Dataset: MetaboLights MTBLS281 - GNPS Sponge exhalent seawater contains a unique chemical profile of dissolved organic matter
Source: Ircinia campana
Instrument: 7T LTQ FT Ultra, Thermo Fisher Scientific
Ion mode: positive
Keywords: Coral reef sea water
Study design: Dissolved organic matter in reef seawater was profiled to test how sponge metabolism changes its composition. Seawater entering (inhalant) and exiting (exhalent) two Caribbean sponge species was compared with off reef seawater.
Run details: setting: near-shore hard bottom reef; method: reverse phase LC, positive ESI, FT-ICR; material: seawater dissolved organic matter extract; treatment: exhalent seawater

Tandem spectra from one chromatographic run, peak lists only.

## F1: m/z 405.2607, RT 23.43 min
strong (>30%): 293.1425 387.1863
medium (5-30%): 171.1074 305.0860 326.1380 345.2065 359.3139 363.2406 388.0154
weak (<5%): 219.7423 292.0067 312.9282 327.8544 333.2623 334.1487 347.2169 349.1997 369.2829 373.1589 376.8815

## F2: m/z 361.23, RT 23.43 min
strong (>30%): 249.0497 343.1371
medium (5-30%): 216.0779 223.2399 232.8521 250.0514 259.0155 281.0944 297.2579 298.2261 300.1344 303.2149 315.2142 325.1548 329.2567 333.0221 333.9602 344.1970 351.6575
weak (<5%): 123.1415 133.0953 189.0548 197.2016 199.1258 236.1807 236.8615 263.1033 267.0470 276.0701 290.3537 302.1409 302.6747 304.8847 316.2302 342.1573

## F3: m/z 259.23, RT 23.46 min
strong (>30%): 217.0630 241.1378
medium (5-30%): 146.0213 176.8063 185.1584 187.1506 199.0995 199.9365 201.1574 202.1026 202.9957 213.1498 215.0939 218.1010 222.9914 229.2304 230.2076 231.1984 240.0705 242.0702
weak (<5%): 147.0770 157.1170 175.0622 180.9593 187.9202 191.0998

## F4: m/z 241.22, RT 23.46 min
strong (>30%): 191.1548 209.0622
medium (5-30%): 223.0449
weak (<5%): 195.1290

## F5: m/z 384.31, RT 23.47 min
strong (>30%): 227.1269 271.0889 272.1091 339.2305 366.1874
medium (5-30%): 225.1683 230.2252 250.2234 257.2159 258.8939 260.2247 279.0409 295.2933 297.2362 310.2634 313.1622 324.0364 337.9370 341.0804 342.1517 348.3231 349.1370 367.0604 372.1878
weak (<5%): 115.0035 135.0138 137.1369 161.0514 165.1692 168.1621 199.9700 241.0742 275.0938 283.2255 306.0315 309.1982

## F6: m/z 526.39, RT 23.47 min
strong (>30%): 508.2758
medium (5-30%): 326.1642 357.2604 362.9375 375.8102 390.9947 396.3120 399.1267 400.4690 411.1382 437.4081 445.0891 449.9995 452.8370 457.1666 463.2921 467.4269 468.2469 471.2381 481.7516 482.3245 483.1815 485.1511 490.3140 491.4558 507.6031 509.3153
weak (<5%): 216.2007 316.3697 345.9902 348.9069 349.8609 401.3612 417.1204 449.0386 475.8199

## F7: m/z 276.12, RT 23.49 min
strong (>30%): 258.1223 276.1213
medium (5-30%): 145.0306 176.1691 215.9124 220.1128 229.9475 232.2599 240.1295 247.0874 248.0629 249.0299 257.1115 259.1681
weak (<5%): 150.1316 217.1727 217.9658 233.1790 243.0361 260.1446

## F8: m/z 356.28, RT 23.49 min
strong (>30%): 227.0438 339.0604
medium (5-30%): 314.2425 338.2093
weak (<5%): 310.2444 311.0750 332.2784

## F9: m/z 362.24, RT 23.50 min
strong (>30%): 249.0331 344.1589
medium (5-30%): 126.9977 250.2685 287.0592 289.2500 298.0792 300.2133 302.3380 303.1801 316.1452 318.1560 320.2657 326.1934 333.3955 345.0424 346.1154 347.9190 352.9182
weak (<5%): 164.9832 248.2386 260.0904 276.2544 288.0732 289.9794 303.9990 305.0146 319.1926 343.3195

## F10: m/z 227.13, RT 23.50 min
strong (>30%): 132.9864 164.9850 209.1279
medium (5-30%): 88.9156 94.9587 121.0311 139.1169 147.0933 158.9445 163.1709 171.1804 183.0334 191.0757 199.0860 210.2319
weak (<5%): 144.0027 184.2056

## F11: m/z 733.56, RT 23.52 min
strong (>30%): 689.1184 697.2631 714.8421 715.6757
medium (5-30%): 230.9787 327.7917 331.2207 417.1213 444.2417 474.3353 476.3812 479.3652 496.2890 538.4785 556.9511 595.3895 608.5508 614.9716 617.5139 618.4783 641.3688 653.0801 657.4597 674.1987 682.8937 698.3425 702.3276 716.2500
weak (<5%): 579.5000

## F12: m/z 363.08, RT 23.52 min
strong (>30%): 345.0154
medium (5-30%): 217.1710 218.2597 300.3480 305.3365 327.0888 344.1976
weak (<5%): 235.1539 249.3028 250.1713 274.9116 302.2877 317.2126 318.3081 333.2964 335.1033 346.0887

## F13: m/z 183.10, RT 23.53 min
strong (>30%): 88.9063 94.9280 121.1007 165.0209
medium (5-30%): 139.0765 141.0152 141.9338 147.0286 166.0468
weak (<5%): 124.9037

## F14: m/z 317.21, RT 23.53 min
strong (>30%): 299.1149
medium (5-30%): 175.1044 189.1630 229.1939 243.1793 253.2531 257.1123 271.1615 275.1208 281.1815
weak (<5%): 161.1067 211.1765 213.1601 239.1937 255.1161 289.2568

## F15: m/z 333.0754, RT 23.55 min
strong (>30%): 315.1247
medium (5-30%): 206.1303 251.1282 271.1233 272.2814 273.0085 277.3447 287.1755 288.0720 289.1921 297.2899 301.1186 305.1064 314.2524
weak (<5%): 243.1593 295.0379

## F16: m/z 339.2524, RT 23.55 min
strong (>30%): 321.1751
medium (5-30%): 223.1326 225.1585 227.0679 231.1469 239.1524 252.9081 269.1920 292.8647 295.2086 297.3676 303.0789 311.1826 322.1766 324.1068 330.7022
weak (<5%): 181.9155 193.0439 196.9654 233.8492 235.1276 280.3462 294.2112 296.0147 298.1400

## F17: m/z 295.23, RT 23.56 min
strong (>30%): 277.1654
medium (5-30%): 234.9860 239.1368 252.1085 253.0278 254.1208 259.1419 267.1811 278.1718
weak (<5%): 161.0720 221.0546 231.1947 237.1504 249.1131 251.0825 263.1130

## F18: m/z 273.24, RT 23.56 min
strong (>30%): 134.9303 171.0626 255.1466
medium (5-30%): 175.0683 199.1034 200.9501 209.2574 213.0894 214.1477 215.1725 217.1131 227.0828 229.0338 231.1681 237.1778 241.1102 245.1976 256.1360
weak (<5%): 105.0803 119.0022 179.1930 185.1919 202.9967 228.0742 232.0227 246.0221 258.1993

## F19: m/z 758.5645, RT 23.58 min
strong (>30%): 696.6284 722.2521 740.0406
medium (5-30%): 237.1424 254.0325 317.2816 367.1071 394.0966 421.2929 526.2842 568.2164 576.4725 592.4490 593.3762 612.2859 631.1620 671.1091 679.3737 686.7072 698.0261 701.2833 724.7779 730.6341 740.6620 741.2478 741.7881
weak (<5%): 695.2914

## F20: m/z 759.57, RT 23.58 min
strong (>30%): 414.3101 428.7563 460.8147 545.0729 630.9413 639.5104 667.1443 701.4252 715.0800 726.8788 741.1768 741.8479
medium (5-30%): 305.0434 348.2209 377.3823 417.2787 439.1992 465.0581 489.2272 553.2099 574.2059 597.2130 612.4966 630.2874 649.2922 680.0287 687.6173 690.9642 706.0784 707.3588 721.3721 723.1299 727.6191 731.1965 742.6166
weak (<5%): 643.2500

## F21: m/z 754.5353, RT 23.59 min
strong (>30%): 695.3127
medium (5-30%): 468.4031 545.2799 549.4860 571.4133 695.9380 709.1140 710.2805 736.3569 737.3522
weak (<5%): 576.1494 593.2297 603.2834 611.1166 685.9960 707.4513 718.5433 719.0963

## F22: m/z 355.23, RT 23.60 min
strong (>30%): 281.1323 299.1213 337.1308
medium (5-30%): 239.0506 253.0419 271.2003 295.2212 309.0798 313.1633 314.1379 319.1103 338.0981
weak (<5%): 175.0849 215.0994 328.1187 330.7599 331.2780

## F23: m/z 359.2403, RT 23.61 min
strong (>30%): 341.1664
medium (5-30%): 251.1877 256.1292 260.2199 265.1604 299.1880 309.1564 312.9655 314.2920 315.0284 316.3401 322.8951 328.1776 331.0663 340.0861 342.2109
weak (<5%): 187.1427 200.1657 231.1476 237.2179 262.2786 269.2573 303.0888

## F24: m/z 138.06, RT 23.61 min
strong (>30%): 95.9744
medium (5-30%): 68.9774 81.9044 96.8796 109.0077 110.0052 119.9420 120.9610 123.0793
weak (<5%): 94.9096

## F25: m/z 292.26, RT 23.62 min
strong (>30%): 219.1509
medium (5-30%): 274.1088 275.3151
weak (<5%): 247.1215 250.2351 264.0526

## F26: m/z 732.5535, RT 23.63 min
strong (>30%): 496.1364 522.0909 568.4326 596.8213 603.0779 688.5834 700.1949 714.8702
medium (5-30%): 301.1616 402.3445 419.3661 442.9948 458.5172 461.4153 476.1138 505.3688 525.0498 600.7014 613.6198 631.1784 632.1970 653.5069 674.2962 714.1317
weak (<5%): 478.3333

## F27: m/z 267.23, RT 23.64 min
strong (>30%): 231.2494 249.0631
medium (5-30%): 122.9444 161.1303 209.1923 224.0952 225.1467 239.1423 250.1172
weak (<5%): 137.0672 151.0552 153.1949 208.2546 211.0634 222.0841 223.0619

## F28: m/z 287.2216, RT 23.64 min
strong (>30%): 269.1454
medium (5-30%): 241.2970 251.1166 259.2129 270.2708
weak (<5%): 202.9082 226.9511 243.1562 244.2168 245.2283

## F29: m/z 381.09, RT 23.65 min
strong (>30%): 363.1198
medium (5-30%): 183.0610 197.2479 217.1302 237.1172 253.1760 278.9986 308.9569 325.0168 334.3299 335.0253 345.1810 348.9000 353.0024 362.3832
weak (<5%): 123.0039 179.1938 181.1811 191.0753 218.0358 269.2300 293.1593 300.9325 311.2946 321.2628 322.1695 323.1864 324.3216 352.2722 372.3496

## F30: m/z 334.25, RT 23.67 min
strong (>30%): 280.1711 316.1226
medium (5-30%): 298.2049 317.0610
weak (<5%): 280.6982 288.1008 306.3224

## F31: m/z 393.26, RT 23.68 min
strong (>30%): 220.9910 264.9928 347.0668 375.1564
medium (5-30%): 219.1727 237.1157 285.2444 289.3483 357.1227 365.3919 376.1881
weak (<5%): 191.1812 247.0185 249.1044 251.1954 253.0820 263.0898 291.1397 323.1221 336.8106 350.1703 351.3561 360.9558

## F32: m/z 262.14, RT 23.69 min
strong (>30%): 206.0391 247.0722
medium (5-30%): 145.9185 202.1013 203.1238 244.0918
weak (<5%): 159.9808 207.0478 246.0148

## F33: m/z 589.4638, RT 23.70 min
strong (>30%): 545.1531 571.3562
medium (5-30%): 219.2061 293.1240 313.2296 331.1818 459.3941 477.1676 515.4753 545.8271 547.3935
weak (<5%): 499.8808

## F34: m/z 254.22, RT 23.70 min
strong (>30%): 236.1757
medium (5-30%): 84.0402 102.0905 130.0975 175.1090 179.9217 190.2100 191.9708 195.0271 197.8089 208.2660 210.1073 212.2440 213.1393 217.9000 226.1432 227.2050 237.0560 240.0422
weak (<5%): 98.1143 111.0323 138.9022 139.9252 144.0736 148.0113 166.0544 183.1192 185.8480 189.0462 194.0710 219.0594 239.2222

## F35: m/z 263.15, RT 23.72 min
strong (>30%): 206.0478 247.1123
medium (5-30%): 146.0151 202.1369 203.0793 207.0859 245.2009 248.1279
weak (<5%): 147.0134 246.0601

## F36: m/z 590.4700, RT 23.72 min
strong (>30%): 545.2911 546.2678 572.4469
medium (5-30%): 219.1561 220.1574 238.2204 293.0193 294.0106 314.2581 331.0872 331.9917 459.3636 460.4325 476.9561 515.3455 515.9309 516.4958 548.4502 571.4213 573.3917
weak (<5%): 207.2170 477.5564 490.4064 510.3536 534.0870 544.7314 549.0965 554.4299 555.1238 562.3308 582.1375

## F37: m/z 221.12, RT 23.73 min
strong (>30%): 161.1651 179.0232 203.0762 204.1470
medium (5-30%): 135.1674 137.1702 151.0818 154.9057 162.9705 164.0690 165.1466 174.9243 177.1037 178.1004 193.1350 202.1888 205.0798 206.0641
weak (<5%): 111.1205 134.0324 144.9926 152.0522 160.1218 162.0793 185.1800 192.2151

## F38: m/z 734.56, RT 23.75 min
strong (>30%): 428.3163 584.9833 659.5999 690.5315 698.3042 699.0048 716.1605 724.6523
medium (5-30%): 329.3781 351.9540 372.4216 421.2776 515.1175 531.1168 564.2982 592.2297 597.3696 606.2094 617.1559 618.7737 622.2153 636.6904 648.6140 662.6634 663.2540 674.8156 676.5777 682.0745 687.9127 689.0510 689.9730 696.2919 702.6374 706.3438 715.5184 716.7742

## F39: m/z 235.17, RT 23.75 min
strong (>30%): 178.9890
medium (5-30%): 165.0351 217.1001
weak (<5%): 123.0545 167.1108 207.1664

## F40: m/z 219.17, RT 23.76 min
strong (>30%): 163.1280 203.0645
medium (5-30%): 120.9823 135.0220 149.0023 159.0725 161.1846 175.0771 177.1540 178.1394 191.0000 201.0037 201.9875
weak (<5%): 122.9348 145.1153 160.0839 162.0230 189.1786
